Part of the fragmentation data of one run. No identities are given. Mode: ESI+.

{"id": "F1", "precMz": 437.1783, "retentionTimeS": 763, "mz_values": [437.179, 140.061, 327.216, 285.117, 249.113, 435.198, 232.971, 301.115, 392.200, 228.956, 184.970, 298.173, 162.991, 211.068, 207.092, 221.998, 256.162, 315.177, 255.050, 311.188, 389.182, 105.024, 236.088, 297.051, 435.311, 267.979, 207.012, 327.259], "intensity_values": [100, 39, 20, 17, 14, 13, 12, 12, 12, 11, 11, 11, 11, 11, 10, 10, 10, 10, 10, 10, 10, 10, 10, 10, 9, 9, 9, 9]}

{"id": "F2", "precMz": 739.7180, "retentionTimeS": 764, "mz_values": [739.722, 707.096, 380.733, 497.304, 160.110, 474.957, 187.113, 542.674, 561.351, 377.229, 615.449, 525.323, 184.963, 736.489, 706.943, 278.918, 736.948, 102.060, 313.200, 490.052, 496.323, 580.679, 737.672, 351.717, 574.863, 583.854, 117.086, 157.100], "intensity_values": [100, 17, 15, 14, 14, 13, 13, 13, 13, 13, 13, 12, 12, 12, 12, 11, 11, 11, 11, 11, 11, 11, 11, 10, 10, 10, 10, 10]}

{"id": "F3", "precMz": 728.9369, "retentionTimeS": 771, "mz_values": [728.933, 447.260, 692.400, 612.360, 177.098, 438.259, 562.339, 725.444, 222.128, 267.161, 454.917, 670.915, 713.694, 554.841, 134.086, 693.170, 206.123, 437.242, 656.718, 435.245, 726.421, 702.949, 342.694, 351.198, 386.234, 489.969, 725.939, 190.111], "intensity_values": [100, 46, 45, 39, 37, 34, 31, 31, 29, 28, 28, 28, 26, 25, 24, 24, 24, 24, 24, 23, 23, 23, 23, 23, 23, 23, 23, 22]}

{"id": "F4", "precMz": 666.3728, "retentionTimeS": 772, "mz_values": [666.377, 158.951, 233.155, 436.256, 590.656, 400.226, 449.913, 89.047, 396.956, 371.703, 525.786, 636.524, 642.352, 174.093, 497.258, 533.196, 162.890, 199.111, 349.127, 555.302, 582.193, 295.114, 409.216, 186.097, 204.127, 439.251, 108.071, 621.255], "intensity_values": [100, 64, 61, 50, 49, 44, 44, 42, 42, 41, 41, 41, 41, 40, 40, 40, 39, 39, 39, 39, 39, 39, 39, 38, 38, 38, 37, 37]}

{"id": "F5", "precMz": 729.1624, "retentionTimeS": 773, "mz_values": [729.156, 438.238, 496.264, 525.285, 714.885, 467.258, 447.254, 313.166, 554.794, 145.090, 293.160, 536.980, 627.101, 377.791, 641.856, 427.100, 583.332, 377.191, 725.161, 102.053, 603.322, 726.430, 124.070, 417.225, 177.092, 479.912, 572.792, 700.415], "intensity_values": [100, 37, 27, 27, 27, 25, 21, 21, 20, 20, 20, 19, 19, 19, 18, 18, 18, 18, 18, 17, 17, 17, 17, 17, 17, 17, 17, 17]}

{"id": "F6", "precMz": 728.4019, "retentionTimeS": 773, "mz_values": [728.411, 724.921, 725.152, 416.242, 583.329, 327.194, 429.235, 650.061, 555.319, 409.759, 725.431, 157.082, 449.257, 454.551, 725.386, 215.123, 468.261, 554.311, 90.967, 487.265, 505.285, 605.834, 153.092, 688.060, 359.665, 714.181, 117.080, 281.819], "intensity_values": [100, 44, 36, 28, 26, 25, 25, 24, 24, 22, 22, 22, 21, 21, 21, 21, 21, 21, 20, 20, 20, 20, 20, 19, 19, 19, 19, 19]}

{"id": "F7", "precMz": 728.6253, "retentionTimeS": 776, "mz_values": [728.623, 496.247, 714.621, 725.371, 714.133, 725.604, 555.295, 487.737, 725.132, 153.078, 467.229, 244.128, 641.353, 612.314, 322.993, 438.722, 720.329, 186.089, 693.503, 724.790, 173.125, 267.140, 554.285, 540.938, 377.863, 666.837, 585.298, 724.924], "intensity_values": [100, 48, 46, 41, 41, 40, 38, 37, 36, 35, 34, 33, 32, 31, 31, 31, 31, 26, 25, 25, 25, 25, 24, 24, 24, 23, 23, 23]}

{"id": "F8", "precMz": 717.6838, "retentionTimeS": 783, "mz_values": [717.691, 714.927, 714.446, 702.928, 641.401, 467.280, 174.984, 380.223, 438.763, 699.419, 496.319, 715.189, 672.828, 455.277, 286.848, 220.999, 642.397, 331.184, 715.817, 143.059, 681.685, 117.084, 353.183, 713.866, 281.840, 689.570, 694.779, 497.988], "intensity_values": [100, 67, 66, 48, 48, 41, 36, 35, 35, 34, 33, 33, 30, 29, 28, 28, 28, 27, 27, 26, 26, 26, 26, 26, 25, 25, 25, 24]}

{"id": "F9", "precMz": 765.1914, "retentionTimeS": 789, "mz_values": [765.189, 525.287, 728.691, 762.469, 670.399, 244.141, 751.115, 757.904, 731.917, 377.217, 753.374, 499.863, 762.551, 435.135, 625.688, 750.948, 658.032, 410.226, 437.241, 469.258, 449.250, 739.425, 389.215, 741.082, 742.078, 714.150, 135.087, 179.079], "intensity_values": [100, 30, 27, 18, 18, 17, 17, 17, 17, 17, 17, 16, 16, 16, 16, 16, 15, 15, 15, 15, 15, 15, 14, 14, 14, 14, 14, 14]}

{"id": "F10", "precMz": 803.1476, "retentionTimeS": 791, "mz_values": [803.141, 525.294, 671.398, 87.038, 412.219, 765.465, 496.289, 554.317, 641.383, 764.946, 525.795, 765.697, 273.161, 487.768, 565.309, 754.924, 182.106, 187.105, 692.933, 355.123, 545.331, 728.935, 409.254, 496.779, 750.925, 363.200, 699.884, 135.055], "intensity_values": [100, 35, 21, 18, 18, 18, 17, 17, 16, 15, 15, 15, 15, 15, 15, 15, 14, 14, 14, 14, 14, 13, 13, 12, 12, 12, 12, 12]}

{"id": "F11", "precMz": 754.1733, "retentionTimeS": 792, "mz_values": [754.184, 389.210, 409.222, 699.393, 751.166, 157.085, 751.675, 554.333, 438.747, 718.158, 286.842, 415.876, 417.223, 555.335, 429.905, 474.257, 570.661, 345.200, 380.235, 493.275, 718.468, 448.260, 496.251, 750.640, 717.912, 750.679, 474.915, 526.286], "intensity_values": [100, 24, 24, 20, 18, 17, 17, 16, 15, 15, 15, 15, 14, 14, 14, 14, 14, 14, 14, 14, 13, 13, 13, 13, 13, 13, 13, 13]}

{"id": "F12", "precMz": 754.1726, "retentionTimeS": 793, "mz_values": [754.172, 467.244, 750.671, 438.248, 380.206, 487.778, 361.688, 583.327, 247.813, 629.028, 750.929, 302.181, 391.198, 718.394, 306.845, 610.349, 467.282, 447.387, 533.627, 350.205, 516.786, 583.805, 168.091, 584.838, 728.397, 496.275, 721.162, 739.685], "intensity_values": [100, 56, 47, 47, 32, 31, 29, 29, 29, 26, 26, 26, 26, 25, 25, 24, 24, 24, 24, 23, 23, 23, 23, 23, 23, 23, 22, 22]}

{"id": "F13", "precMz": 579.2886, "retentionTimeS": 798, "mz_values": [579.287, 373.193, 327.186, 514.240, 277.186, 306.111, 175.014, 227.063, 234.988, 352.183, 255.032, 441.160, 467.194, 120.077, 243.070, 296.084, 535.263, 299.122, 467.976, 498.952, 230.937, 331.906, 343.176, 287.130, 371.132, 220.974, 277.150, 417.244], "intensity_values": [100, 30, 26, 14, 11, 11, 11, 10, 10, 10, 10, 10, 10, 10, 10, 10, 10, 9, 9, 9, 9, 9, 9, 9, 9, 9, 9, 9]}

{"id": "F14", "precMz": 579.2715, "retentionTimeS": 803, "mz_values": [579.268, 373.176, 273.044, 383.251, 90.966, 577.018, 270.126, 271.172, 493.182, 490.129, 375.157, 363.203, 316.098, 444.143, 158.942, 535.124, 140.049, 315.088, 327.947, 566.759, 183.038, 236.981, 247.025, 351.193, 530.316, 576.240, 163.159, 231.025], "intensity_values": [100, 18, 17, 17, 16, 15, 15, 15, 15, 14, 13, 13, 13, 13, 12, 12, 12, 12, 12, 12, 12, 12, 11, 11, 11, 11, 11, 11]}

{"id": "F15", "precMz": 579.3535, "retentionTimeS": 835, "mz_values": [579.350, 373.231, 327.234, 255.061, 170.108, 315.193, 275.117, 447.206, 148.001, 229.046, 463.191, 397.290, 238.950, 576.322, 399.103, 445.031, 467.114, 398.059, 268.099, 269.155, 225.113, 277.145, 183.066, 441.253, 140.100, 554.643, 398.095, 389.075], "intensity_values": [100, 15, 15, 14, 12, 11, 11, 10, 10, 10, 10, 9, 9, 9, 9, 9, 9, 9, 8, 8, 8, 8, 8, 8, 8, 8, 8, 7]}

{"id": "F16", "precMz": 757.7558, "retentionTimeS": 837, "mz_values": [757.760, 754.269, 754.756, 754.487, 438.296, 612.908, 706.711, 380.242, 582.413, 409.258, 755.446, 186.133, 525.343, 743.254, 157.124, 302.164, 248.225, 741.896, 670.961, 496.844, 238.951, 215.184, 729.471, 522.997, 621.415, 749.795, 721.463, 196.875], "intensity_values": [100, 52, 45, 45, 44, 43, 39, 38, 33, 33, 33, 31, 31, 30, 30, 29, 29, 29, 28, 28, 28, 27, 27, 26, 26, 26, 26, 25]}

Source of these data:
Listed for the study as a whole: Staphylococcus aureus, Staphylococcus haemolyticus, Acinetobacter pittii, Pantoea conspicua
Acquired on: maXis
Material: bacterial isolate extract
Extract: 50% methanol
Method: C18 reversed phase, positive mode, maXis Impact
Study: Metabolome vs Metagenome Project
Tags: Bacteria, ISS
Accession: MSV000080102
